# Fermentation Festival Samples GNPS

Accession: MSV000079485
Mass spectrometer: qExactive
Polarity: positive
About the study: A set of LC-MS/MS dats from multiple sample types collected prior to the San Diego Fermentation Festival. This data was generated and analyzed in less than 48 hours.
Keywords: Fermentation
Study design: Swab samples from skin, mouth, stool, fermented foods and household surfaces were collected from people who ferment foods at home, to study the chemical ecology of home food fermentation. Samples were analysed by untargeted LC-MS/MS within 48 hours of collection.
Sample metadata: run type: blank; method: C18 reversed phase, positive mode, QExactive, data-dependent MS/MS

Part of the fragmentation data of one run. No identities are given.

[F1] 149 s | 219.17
strong (>30%): 191.0587 195.9431 203.1427
medium (5-30%): 133.0169 177.0908 177.9319 189.0429 194.9441 209.0700
weak (<5%): 115.0067 119.0857 131.0018 141.0003 151.0279 163.0757 172.9532 207.0542 213.9528

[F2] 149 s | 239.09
strong (>30%): 239.0887
medium (5-30%): 192.9479 215.9638
weak (<5%): 105.0336 109.1015 155.9285 200.9184 203.8835 228.9136

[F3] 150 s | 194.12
strong (>30%): 141.9703 170.9730 194.1174
medium (5-30%): 118.9545 135.0440 136.1122 142.9778 147.9573 152.9623 156.9575
weak (<5%): 116.9665 142.9657

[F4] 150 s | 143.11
strong (>30%): 120.0238
medium (5-30%): 102.0134 107.0859 116.9659 117.9664 125.0961 143.1068
weak (<5%): 125.0599

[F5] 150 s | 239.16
strong (>30%): 192.9480 200.9183 215.9641 239.1616
medium (5-30%): 105.0339 109.1010 203.8828 220.9564

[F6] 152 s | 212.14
strong (>30%): 212.1432
medium (5-30%): 120.0808 181.1011
weak (<5%): 106.8734 142.9816 168.8573 170.9786

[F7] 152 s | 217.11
strong (>30%): 111.0443 129.0698 155.0701 173.0807 193.9471
medium (5-30%): 101.0602 129.0546 147.0803 175.9371 206.9360 211.9568
weak (<5%): 107.0857 112.9348 133.0641 199.0960

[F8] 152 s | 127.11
strong (>30%): 109.1014
medium (5-30%): 109.0651 116.9664 127.1116
weak (<5%): 109.0289

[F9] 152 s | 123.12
strong (>30%): 117.9662 123.1168
medium (5-30%): 100.0247 105.0337 116.9661

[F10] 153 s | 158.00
strong (>30%): 106.9922 125.0026
medium (5-30%): 102.0917 158.0027

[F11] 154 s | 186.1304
strong (>30%): 163.1147
medium (5-30%): 107.0524 127.0936 145.1041 181.1254
weak (<5%): 121.0677

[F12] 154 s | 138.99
strong (>30%): 115.9701
medium (5-30%): 121.0284
weak (<5%): 114.9711 121.1015

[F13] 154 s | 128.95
strong (>30%): 111.0806 128.9509
medium (5-30%): 101.0600 105.9551 111.1174
weak (<5%): 105.0773 111.0446 114.9714

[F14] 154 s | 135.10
strong (>30%): 107.0492 107.0858
medium (5-30%): 131.9880

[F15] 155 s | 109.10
strong (>30%): 109.1014
weak (<5%): 107.0498 107.0858

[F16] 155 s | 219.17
strong (>30%): 195.9430 219.1740
medium (5-30%): 189.0432 191.0586 194.9436 203.1430
weak (<5%): 105.1120 119.0860 133.0173 151.0278 161.1825 177.9326 209.0692 213.9541

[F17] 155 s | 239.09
strong (>30%): 192.9487 239.0888
medium (5-30%): 200.9187 215.9642
weak (<5%): 101.8913 118.0243 210.9601 221.1871

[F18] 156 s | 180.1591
strong (>30%): 116.9662 138.9864 139.9821 156.9971 174.9848
medium (5-30%): 114.9700 137.9869 139.8882 154.9816 156.9749

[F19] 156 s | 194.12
strong (>30%): 135.0440 141.9702 170.9729 194.1172
medium (5-30%): 116.9664 118.9544 136.1117 142.9779 147.9570 152.9621 156.9575

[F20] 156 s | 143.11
strong (>30%): 120.0237
medium (5-30%): 102.0133 107.0857 116.9663 117.9662 125.0962 143.1064
weak (<5%): 101.9509 118.9634 125.0599

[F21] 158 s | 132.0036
strong (>30%): 122.0194
medium (5-30%): 113.9639
weak (<5%): 104.0091 121.9656

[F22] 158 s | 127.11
strong (>30%): 109.1014
medium (5-30%): 109.0651 116.9664 127.1118
weak (<5%): 102.9709 109.0290

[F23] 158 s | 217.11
strong (>30%): 111.0442 129.0698 155.0701 173.0807 193.9473
medium (5-30%): 101.0599 147.0802 175.9370 199.0963 206.9353
weak (<5%): 111.1173 116.0782 128.9497 133.0495

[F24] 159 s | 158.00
strong (>30%): 106.9922 125.0026
medium (5-30%): 102.0916
weak (<5%): 158.0029

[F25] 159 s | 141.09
strong (>30%): 116.9664 117.9662
medium (5-30%): 123.1171 130.9818 141.0908
weak (<5%): 115.9699 123.0803

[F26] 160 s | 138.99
strong (>30%): 115.9701
medium (5-30%): 121.0285
weak (<5%): 114.9710 121.1014

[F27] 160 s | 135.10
strong (>30%): 107.0495 107.0858
medium (5-30%): 117.0695

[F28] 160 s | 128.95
strong (>30%): 111.0806 128.9507
medium (5-30%): 101.0601 111.1170 114.9712
weak (<5%): 105.9553

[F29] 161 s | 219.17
strong (>30%): 195.9432 219.1739
medium (5-30%): 133.0168 177.0905 189.0424 191.0587 194.9434 203.1426
weak (<5%): 119.0856 141.0005 151.0279 163.0753 164.0826 177.9326 209.0691 213.9177 213.9535

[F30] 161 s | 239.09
strong (>30%): 239.0886
medium (5-30%): 163.0747 192.9482 200.9181 215.9642
weak (<5%): 105.0336 109.1023 123.0804

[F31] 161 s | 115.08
strong (>30%): 115.0949
medium (5-30%): 114.9710 115.0759
weak (<5%): 115.1228

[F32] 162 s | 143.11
strong (>30%): 120.0237
medium (5-30%): 102.0135 107.0856 125.0962 143.1065
weak (<5%): 116.9664 117.9664 118.9630

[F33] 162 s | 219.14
strong (>30%): 177.0908 219.1388
medium (5-30%): 133.0174 163.0749 164.0830 189.0427 191.0588 191.1063 194.9427 195.9433 203.1430
weak (<5%): 119.0856 149.0595 149.0966 209.0697

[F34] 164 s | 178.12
strong (>30%): 178.1226
medium (5-30%): 119.0493 150.0263 154.9693 154.9993 172.9526
weak (<5%): 122.1047 131.9825 139.9828 149.0222 154.9416 160.0858

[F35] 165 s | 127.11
strong (>30%): 109.1014
medium (5-30%): 109.0651 116.9665 127.1117

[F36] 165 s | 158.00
strong (>30%): 106.9923 125.0026
medium (5-30%): 102.0919 158.0035

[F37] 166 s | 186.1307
strong (>30%): 163.1147
medium (5-30%): 107.0526 127.0937 145.1041
weak (<5%): 121.0675 181.1252

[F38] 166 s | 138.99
strong (>30%): 115.9702 121.0286
weak (<5%): 111.0805 114.9712 121.1013

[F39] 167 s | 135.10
strong (>30%): 107.0493 107.0857
medium (5-30%): 105.0700 109.0655

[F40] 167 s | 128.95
strong (>30%): 111.0806 128.9508
medium (5-30%): 101.0600 111.0442 111.1169
weak (<5%): 114.8368
